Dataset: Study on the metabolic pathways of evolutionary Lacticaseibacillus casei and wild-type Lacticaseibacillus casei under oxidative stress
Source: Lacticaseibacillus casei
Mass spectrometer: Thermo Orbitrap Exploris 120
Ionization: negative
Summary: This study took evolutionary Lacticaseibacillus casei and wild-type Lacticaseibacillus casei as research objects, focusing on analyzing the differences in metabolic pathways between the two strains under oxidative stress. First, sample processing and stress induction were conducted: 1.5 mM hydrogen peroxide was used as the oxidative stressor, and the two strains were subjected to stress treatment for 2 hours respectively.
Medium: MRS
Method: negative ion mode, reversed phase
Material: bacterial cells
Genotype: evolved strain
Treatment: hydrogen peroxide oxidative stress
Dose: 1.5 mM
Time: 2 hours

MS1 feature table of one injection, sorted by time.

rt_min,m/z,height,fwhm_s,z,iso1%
3.06,790.3385,5.2e5,3,1,55
3.06,308.1255,4.7e5,2,-,-
3.06,373.1730,1.5e6,3,-,-
3.06,654.1913,9.5e5,2,2,55
3.06,528.2799,6.4e5,2,-,-
3.06,308.1385,6.3e5,2,-,-
3.06,995.4447,5.9e5,2,1,47
3.07,341.1831,2.9e6,2,1,16
3.07,543.2426,1.4e6,3,1,25
3.07,830.3886,6.3e5,2,2,64
3.07,335.1359,5.4e5,2,-,-
3.07,810.3659,5.3e5,2,1,51
3.07,516.2309,4.9e5,2,-,-
3.07,594.2895,4.7e5,4,-,-
3.07,930.4475,4.4e5,2,1,44
3.07,145.0507,4.4e5,2,-,-
3.07,434.2147,4.2e5,2,-,-
3.07,572.2697,4.1e5,3,-,-
3.07,613.2960,2.9e6,2,1,26
3.07,525.2684,2.0e6,3,1,27
3.07,783.3459,2.0e6,2,2,77
3.07,302.1724,1.1e6,2,-,-
3.07,628.2960,1.0e6,3,1,33
3.07,596.3055,9.6e5,2,1,30
3.07,573.2514,7.2e5,3,-,-
3.07,678.2935,6.4e5,3,-,-
3.07,805.3873,5.2e5,3,-,-
3.08,552.2794,2.9e6,2,1,26
3.08,691.2797,1.2e6,2,1,29
3.08,715.3280,1.1e6,2,1,34
3.08,215.1039,1.0e6,2,-,-
3.08,880.4196,9.1e5,2,1,41
3.08,251.1039,8.1e5,2,-,-
3.08,681.3224,6.8e5,6,1,40
3.08,835.3995,6.7e5,3,1,50
3.08,590.2504,6.4e5,2,-,-
3.08,862.3702,5.5e5,4,-,-
3.08,559.2737,1.6e6,2,1,21
3.08,470.1905,1.1e6,2,1,22
3.08,631.1882,9.9e5,3,2,46
3.08,421.1851,6.4e5,2,-,-
3.08,569.6838,5.9e5,4,2,49
3.08,439.2202,5.3e5,2,-,-
3.09,470.2258,1.4e6,3,1,26
3.09,598.2847,1.4e6,3,1,25
3.09,350.1359,1.1e6,2,1,22
3.09,341.1468,1.0e6,4,-,-
3.09,917.3721,1.0e6,2,2,116
3.09,977.4342,7.1e5,2,1,69
3.09,498.1372,5.3e5,3,-,-
3.09,559.2383,5.0e5,2,-,-
3.09,344.1827,2.3e6,2,-,-
3.09,513.2320,1.9e6,3,1,22
3.09,499.2526,1.8e6,3,1,24
3.09,780.3200,1.2e6,2,2,69
3.09,298.1411,1.2e6,2,-,-
3.09,676.3073,9.8e5,3,-,-
3.09,292.1305,7.0e5,2,-,-
3.09,343.1299,7.0e5,2,-,-
3.09,843.3685,6.1e5,3,2,111
3.09,401.1120,4.3e5,3,-,-
3.10,517.2273,2.9e6,4,1,23
3.10,278.1149,2.4e6,2,1,15
3.10,346.1621,2.2e6,4,1,17
3.10,729.3035,1.9e6,2,1,32
3.10,281.0815,1.7e6,2,-,-
3.10,728.3232,1.7e6,3,-,-
3.10,633.7911,1.5e6,2,2,73
3.10,853.3700,1.3e6,3,1,43
3.10,806.3819,1.1e6,3,2,64
3.10,443.2269,8.0e5,1,-,-
3.10,778.3760,6.5e5,2,1,50
3.10,740.3600,5.8e5,3,-,-
3.10,290.0884,5.4e5,3,-,-
3.10,400.2204,5.0e5,3,-,-
3.10,84.7052,4.8e5,2,-,-
3.10,743.8320,4.3e5,2,-,-
3.10,459.6268,1.1e6,2,2,38
3.10,180.0668,9.4e5,2,-,-
3.10,223.0726,8.1e5,2,-,-
3.10,852.3830,5.9e5,2,2,68
3.10,508.1689,5.3e5,2,-,-
3.10,383.1458,5.0e5,4,-,-
3.10,743.2517,4.6e5,2,-,-
3.10,467.1905,4.5e5,3,-,-
3.10,920.2618,4.3e5,2,-,-
3.10,672.2824,4.2e5,3,-,-
3.11,375.1887,1.2e6,2,1,19
3.11,348.1201,9.8e5,2,-,-
3.11,617.2613,7.9e5,2,1,38
3.11,780.8481,7.1e5,2,2,65
3.11,776.3379,6.4e5,3,2,82
3.11,799.3597,5.0e5,3,1,42
3.11,229.1559,3.4e6,2,1,12
3.11,751.8073,3.3e6,2,2,75
3.11,355.1988,3.2e6,2,1,15
3.11,901.3763,1.2e6,2,2,86
3.11,949.4398,8.9e5,3,2,94
3.11,397.1743,7.6e5,2,-,-
3.11,322.1413,6.4e5,3,-,-
